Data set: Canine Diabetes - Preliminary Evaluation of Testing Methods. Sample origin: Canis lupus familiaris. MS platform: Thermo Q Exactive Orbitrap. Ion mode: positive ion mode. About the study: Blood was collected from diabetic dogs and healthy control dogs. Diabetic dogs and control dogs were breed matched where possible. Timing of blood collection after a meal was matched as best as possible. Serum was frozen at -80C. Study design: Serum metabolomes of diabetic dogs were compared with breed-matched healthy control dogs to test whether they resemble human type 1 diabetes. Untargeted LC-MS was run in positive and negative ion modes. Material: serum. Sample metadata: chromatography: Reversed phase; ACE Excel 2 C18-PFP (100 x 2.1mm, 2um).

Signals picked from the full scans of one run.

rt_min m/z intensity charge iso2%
2.29 246.0053 3.5e5 - -
2.29 90.0148 2.3e5 - -
2.29 235.0119 2.1e5 - -
2.29 125.0446 1.9e5 - -
2.29 351.0956 1.8e5 - -
2.29 72.0040 1.8e5 - -
2.30 153.5464 1.2e6 - -
2.30 145.0428 1.0e6 - -
2.30 167.0461 3.9e5 - -
2.30 143.0012 3.7e5 - -
2.30 119.5335 3.1e5 - -
2.30 81.0093 2.4e5 - -
2.30 146.5376 2.2e5 - -
2.30 195.0241 2.1e5 - -
2.30 131.0702 2.0e5 - -
2.30 129.0548 1.8e5 - -
2.30 142.5403 4.7e5 - -
2.30 190.0450 3.0e5 - -
2.30 178.0478 3.0e5 2 -
2.30 202.0382 3.2e5 - -
2.31 113.0595 4.6e5 - -
2.31 171.0625 3.6e5 1 -
2.32 111.0299 3.0e5 - -
2.32 184.9922 1.8e5 - -
2.32 166.0172 2.3e5 - -
2.33 113.5326 1.8e5 - -
2.33 165.0336 1.7e5 - -
2.33 193.0284 2.6e5 - -
2.33 83.0216 2.2e5 - -
2.34 169.0580 8.0e5 1 -
2.34 133.5437 2.9e5 - -
2.34 165.0544 1.8e5 - -
2.35 129.0657 1.0e6 1 -
2.36 233.1126 3.1e5 1 -
2.36 86.0600 2.4e5 - -
2.37 122.0193 3.8e5 - -
2.37 130.0079 2.1e5 - -
2.37 92.5222 1.9e5 - -
2.37 162.0070 1.8e5 - -
2.38 99.0032 2.5e5 - -
2.38 102.0338 5.0e5 - -
2.38 157.9734 1.8e5 - -
2.38 150.0139 3.3e5 - -
2.38 125.0023 2.1e5 - -
2.39 100.0327 2.6e5 - -
2.39 186.9805 2.1e5 - -
2.39 160.1076 5.0e5 1 -
2.39 212.1024 2.1e5 - -
2.39 203.1385 1.2e6 1 -
2.39 120.0237 3.1e5 1 -
2.39 186.1122 2.9e5 - -
2.40 184.1074 8.5e5 - -
2.41 96.1591 6.6e5 - -
2.41 110.0087 1.9e5 - -
2.41 175.0219 1.0e6 - -
2.41 88.0757 2.1e5 - -
2.41 70.0126 1.1e6 - -
2.43 432.2377 9.4e5 1 -
2.43 176.0657 6.8e5 - -
2.43 232.0262 4.2e5 - -
2.43 73.0281 3.6e5 - -
2.43 176.0908 3.1e5 - -
2.43 366.6901 2.5e5 - -
2.43 216.0536 1.2e6 - -
2.43 91.1130 7.7e5 - -
2.43 75.0312 7.1e5 - -
2.43 119.0896 3.0e5 - -
2.43 114.0552 2.3e5 - -
2.43 347.1480 6.6e5 - -
2.43 301.1422 3.1e5 - -
2.43 234.0643 2.7e5 - -
2.43 285.1780 2.6e5 - -
2.44 137.1180 3.7e5 - -
2.45 87.0934 3.9e5 - -
2.45 116.0524 2.4e5 - -
2.46 322.1479 1.8e5 - -
2.46 75.0312 5.8e5 - -
2.46 114.0663 2.1e5 - -
2.46 213.0364 4.4e5 - -
2.46 73.0281 3.0e5 - -
2.47 135.1089 3.1e5 - -
2.47 110.0088 1.9e5 - -
2.47 363.1201 1.8e5 - -
2.47 70.0126 1.1e6 - -
2.48 273.0936 6.6e5 - -
2.48 166.0719 1.3e6 - -
2.48 188.0541 8.0e5 - -
2.48 203.0518 6.8e5 - -
2.48 131.9424 6.8e5 - -
2.48 191.0546 3.2e5 - -
2.48 73.0281 3.0e5 - -
2.49 83.0603 8.5e5 - -
2.49 81.5206 8.6e5 - -
2.49 245.1855 2.7e5 - -
2.49 70.0126 1.0e6 - -
2.50 135.1091 2.8e5 - -
2.51 73.0282 1.8e5 - -
2.54 127.0753 1.9e5 - -
2.55 132.1446 5.2e5 - -
2.56 79.5195 1.9e5 - -
2.57 139.9820 7.4e5 - -
2.57 139.9631 4.4e5 - -
2.60 157.0969 1.1e6 1 3
2.60 130.0863 8.7e5 1 -
2.60 111.0916 2.1e5 - -
2.60 116.0705 2.4e5 - -
2.63 294.1539 1.1e6 1 -
2.63 128.1069 9.0e5 1 -
2.66 100.0392 1.9e5 - -
2.68 226.0833 5.3e5 1 -
2.69 181.0256 2.3e5 - -
2.69 198.0521 1.7e5 - -
2.69 203.0075 5.7e5 1 -
2.74 88.0757 2.0e5 - -
2.75 113.0344 3.4e5 - -
2.79 230.1129 1.8e5 - -
2.81 126.0660 1.0e6 1 -
2.82 117.0909 1.7e5 - -
2.83 121.0396 3.8e5 1 -
2.87 202.1069 7.0e5 1 -
2.87 251.0743 1.2e6 1 -
2.87 229.0925 6.2e5 1 -
2.87 233.1125 1.9e5 - -
2.90 116.1069 8.8e5 1 -
2.92 114.0549 2.5e5 - -
2.93 276.1435 2.3e5 1 -
2.94 130.5256 3.1e5 - -
2.94 145.0493 9.2e5 - -
2.94 127.0388 5.2e5 - -
2.95 185.0417 2.0e5 - -
2.99 130.0861 9.2e5 1 -
2.99 210.1096 4.1e5 1 -
2.99 88.0392 1.8e5 - -
3.00 151.0390 6.7e5 1 -
3.03 135.9452 2.4e5 - -
3.11 185.0917 2.0e5 - -
3.13 221.1014 2.4e5 1 -
3.13 185.0805 1.9e5 1 -
3.14 243.0833 2.5e5 1 -
3.16 113.0596 7.1e5 - -
3.16 214.1180 4.8e5 - -
3.16 153.0519 6.9e5 1 -
3.16 131.0701 2.8e5 - -
3.23 83.0216 3.7e5 - -
3.32 281.0849 2.1e5 - -
3.33 97.0284 2.6e5 - -
3.34 171.0745 5.5e5 - -
3.34 123.0438 1.1e6 1 -
3.34 266.0327 5.4e5 1 -
3.34 147.0438 4.3e5 1 -
3.34 142.0955 3.4e5 - -
3.35 83.0603 7.8e5 - -
3.35 119.0489 4.3e5 1 -
3.35 210.0829 2.7e5 - -
3.35 107.0486 2.4e5 - -
3.36 220.0366 2.4e5 1 -
3.36 363.1537 1.9e5 - -
3.36 208.0996 2.7e5 1 -
3.38 146.1174 1.7e5 - -
3.42 146.0809 2.1e5 - -
3.43 160.1076 3.1e5 - -
3.47 131.0701 3.0e5 - -
3.48 156.0418 2.2e5 - -
3.53 181.0525 1.8e5 - -
3.54 105.0032 2.6e5 - -
3.54 175.0396 1.1e6 1 5
3.54 186.1121 6.3e5 1 -
3.54 153.0578 3.4e5 1 5
3.55 135.0473 4.8e5 - -
3.59 282.1190 5.2e5 1 -
3.62 128.0191 4.8e5 - -
3.64 169.0468 1.8e5 - -
3.69 192.1591 2.8e5 1 -
3.70 79.5195 1.7e5 - -
3.71 214.1068 1.2e6 1 -
3.76 144.0653 7.0e5 1 -
3.78 221.0915 4.5e5 - -
3.89 136.9530 1.0e6 - -
4.00 176.0736 2.7e5 - -
4.02 203.0221 3.4e5 - -
4.02 218.9944 2.9e5 1 5
4.02 119.0701 1.9e5 - -
4.03 136.0966 2.3e5 - -
4.03 101.0596 9.9e5 - -
4.13 264.9682 6.1e5 1 5
4.13 287.9842 4.4e5 - -
4.13 326.9724 2.1e5 1 13
4.13 121.0719 2.1e5 - -
4.13 234.9642 2.0e5 - -
4.16 269.9736 2.4e5 - -
4.17 172.0965 3.5e5 - -
4.17 190.1070 1.9e5 1 -
4.19 188.1277 2.6e5 - -
4.22 173.0781 1.2e6 1 -
4.22 151.0962 5.0e5 1 -
4.22 196.1539 2.0e5 1 -
4.23 168.1227 1.8e5 - -
4.36 203.1386 2.1e5 1 -
4.39 140.0680 9.4e5 - -
4.45 83.0216 3.9e5 - -
4.46 157.9736 2.1e5 - -
4.52 186.9805 2.1e5 - -
4.52 144.9918 1.9e5 - -
4.53 226.1043 1.2e6 - -
4.53 407.2380 2.8e5 1 -
4.53 429.2199 2.5e5 1 -
4.54 118.9425 1.2e6 - -
4.54 130.9651 1.1e6 - -
4.54 83.0603 7.6e5 1 -
4.54 85.0279 6.3e5 - -
4.57 106.9919 2.6e5 - -
4.57 204.0453 3.5e5 1 -
4.58 134.9866 2.8e5 - -
4.58 85.0280 5.6e5 - -
4.58 98.9842 3.7e5 - -
4.59 204.2041 2.6e5 - -
4.60 162.0071 2.2e5 - -
4.64 204.1991 2.1e5 1 -
4.66 87.0441 2.9e5 1 -
4.66 97.0076 1.8e5 - -
4.70 116.9661 5.8e5 - -
4.73 152.9972 2.4e5 - -
4.77 129.0547 2.9e5 1 -
4.83 125.0024 2.7e5 - -
4.92 99.0032 3.6e5 - -
4.96 122.0575 1.2e6 1 -
5.01 225.0727 3.6e5 1 -
5.01 125.0596 1.9e5 - -
5.08 147.0472 4.1e5 1 -
5.09 164.0736 8.2e5 - -
5.13 105.0032 2.9e5 - -
5.14 83.0216 4.1e5 - -
5.26 161.9689 1.9e5 - -
5.32 158.5386 4.3e5 2 -
5.32 166.9860 3.1e5 - -
5.32 121.0719 1.8e5 - -
5.32 167.5438 9.6e5 2 -
5.32 259.0782 5.5e5 1 -
5.32 164.9478 2.2e5 - -
5.32 321.0485 2.0e5 1 -
5.33 159.0285 1.3e6 1 -
5.33 254.1227 5.2e5 1 -
5.33 126.9980 4.2e5 - -
5.33 141.0181 3.2e5 - -
5.33 219.0858 1.9e5 1 -
5.33 120.9807 1.4e6 - -
5.34 148.9756 1.4e6 - -
5.57 151.0298 2.2e5 2 -
5.58 222.0789 1.3e6 1 -
5.60 130.0497 4.1e5 1 -
5.60 160.0351 2.0e5 - -
5.61 244.0607 1.9e5 - -
5.61 152.0704 4.1e5 - -
5.63 268.1033 3.4e5 - -
5.73 129.0439 6.1e5 - -
5.73 140.0680 1.1e6 1 -
5.73 119.0702 1.8e5 - -
5.74 101.0596 5.7e5 1 -
5.74 120.0387 5.5e5 - -
5.74 117.5360 5.2e5 - -
5.74 108.5307 2.7e5 - -
5.74 203.0222 1.9e5 - -
5.77 169.0468 4.7e5 1 -
5.80 150.0139 6.0e5 - -
5.80 122.0191 5.3e5 - -
5.81 220.0997 2.1e5 - -
5.83 244.0607 2.7e5 - -
5.83 248.1485 7.6e5 1 -
5.83 130.0497 4.5e5 1 -
5.83 151.0298 3.2e5 2 -
5.83 148.0182 2.1e5 - -
5.84 160.0351 3.6e5 - -
5.85 247.1282 1.4e6 1 2
5.85 120.0235 3.9e5 - -
5.85 180.9893 1.8e5 - -
5.86 130.0078 3.2e5 - -
5.86 166.0972 2.6e5 - -
5.90 128.0543 2.0e5 - -
5.91 157.1696 5.4e5 - -
5.91 140.1431 2.2e5 1 11
5.92 431.3866 8.8e5 1 32
5.93 200.1276 2.2e5 - -
5.94 117.5359 2.8e5 - -
5.94 203.0221 3.2e5 1 -
5.94 221.0326 1.9e5 - -
5.94 244.0487 1.7e5 - -
5.94 230.1389 2.9e5 1 -
5.94 140.5519 2.1e5 - -
5.95 120.0386 4.5e5 - -
5.95 129.5457 1.9e5 - -
5.97 189.1229 2.7e5 - -
5.97 257.1124 1.9e5 - -
5.97 140.0452 1.8e5 - -
5.98 122.5470 3.1e5 - -
6.06 99.0139 1.7e5 - -
6.07 408.1477 2.4e5 1 -
6.08 90.0550 3.8e5 - -
6.08 314.1448 2.2e5 1 -
6.09 559.1498 9.6e5 1 5
6.09 133.0493 3.4e5 - -
6.09 332.2482 3.1e5 2 -
6.09 204.0526 1.8e5 - -
6.09 537.1678 1.3e6 1 7
6.09 163.0260 7.6e5 2 -
6.09 353.0392 3.3e5 1 -
6.09 308.5739 3.0e5 2 -
6.09 422.1007 2.0e5 2 -
6.09 288.0606 2.0e5 2 -
6.09 174.5340 1.1e6 2 -
6.09 138.0426 9.0e5 1 -
6.09 257.0454 2.4e5 - -
6.09 195.0472 2.3e5 2 -
6.10 168.1015 2.7e5 - -
6.10 154.0207 2.6e5 - -
6.10 328.1241 9.2e5 1 -
6.10 166.0718 2.4e5 - -
6.10 120.0912 2.6e5 - -
6.11 524.1777 4.5e5 1 8
6.11 157.0832 2.3e5 - -
6.12 88.0391 3.9e5 - -
6.12 100.0327 5.4e5 - -
6.12 489.2054 5.4e5 1 11
6.12 152.0314 4.7e5 - -
6.12 84.0441 2.3e5 - -
6.12 101.5275 2.2e5 - -
6.13 210.0789 2.9e5 1 -
6.14 262.1277 1.8e5 - -
6.15 230.1386 4.1e5 1 -
6.15 222.0789 3.6e5 1 6
6.16 142.1224 1.1e6 1 -
6.17 92.5222 4.4e5 - -
6.17 144.1018 2.7e5 1 -
6.17 239.1018 2.2e5 - -
6.17 172.9563 1.9e5 - -
6.19 171.1123 6.5e5 1 -
6.19 100.0289 3.1e5 - -
6.19 125.0595 2.2e5 - -
6.19 104.0302 2.4e5 - -
6.19 99.0138 2.3e5 - -
6.20 113.9636 6.1e5 - -
6.20 158.0026 6.2e5 - -
6.20 89.5067 4.3e5 - -
6.20 156.1376 2.8e5 - -
6.20 183.0620 2.0e5 - -
6.21 89.5067 5.9e5 - -
6.21 84.0637 3.2e5 - -
6.22 70.0125 1.3e6 - -
6.22 166.3146 4.7e5 - -
6.22 110.5218 2.6e5 - -
6.22 534.1885 2.2e5 - -
6.22 158.0267 1.4e6 - -
6.22 74.0233 2.1e5 - -
6.23 250.0379 1.2e6 1 -
6.23 171.1022 1.1e6 - -
6.23 77.0382 8.9e5 1 -
6.23 150.0634 4.3e5 - -
6.23 171.1488 2.2e5 - -
6.23 589.1697 1.8e5 - -
6.23 79.0539 3.9e5 - -
6.23 107.0488 1.2e6 1 -
6.23 91.0535 7.3e5 - -
6.23 104.0616 3.3e5 - -
6.23 369.1104 3.1e5 - -
6.23 190.0853 3.0e5 - -
6.23 148.0755 2.2e5 - -
6.23 155.0797 2.1e5 - -
6.24 165.8604 1.2e6 - -
6.24 210.0507 4.5e5 - -
6.24 322.0541 3.5e5 - -
6.24 118.0648 2.7e5 - -
6.24 266.0099 2.3e5 - -
6.24 121.0772 2.9e5 - -
6.24 70.0125 1.3e6 - -
6.24 165.8661 8.4e5 - -
6.24 169.0941 3.0e5 - -
6.24 104.0574 2.4e5 - -
6.25 90.0549 4.4e5 - -
6.26 102.1276 6.4e5 - -
6.26 70.0125 1.3e6 - -
6.26 84.0637 3.4e5 - -
6.27 118.1226 4.9e5 - -
6.27 132.0033 3.5e5 - -
6.27 162.9977 4.9e5 - -
6.27 166.1409 8.5e5 - -
6.27 166.3097 2.6e5 - -
6.28 89.5067 4.9e5 - -
6.28 172.9560 1.9e5 - -
6.28 228.1589 2.5e5 - -
6.29 132.0203 2.4e5 - -
6.29 125.0233 1.7e5 1 -
6.29 120.5124 1.7e5 - -
6.30 202.1434 2.0e5 1 -
6.31 271.0918 2.9e5 1 -
6.31 293.0736 2.0e5 1 -
6.32 239.1383 3.3e5 1 -
6.32 208.0997 6.5e5 1 6
6.34 155.0700 3.2e5 1 -
6.35 158.9610 1.2e6 - -
6.35 395.1527 4.8e5 1 -
6.35 141.0531 4.1e5 1 -
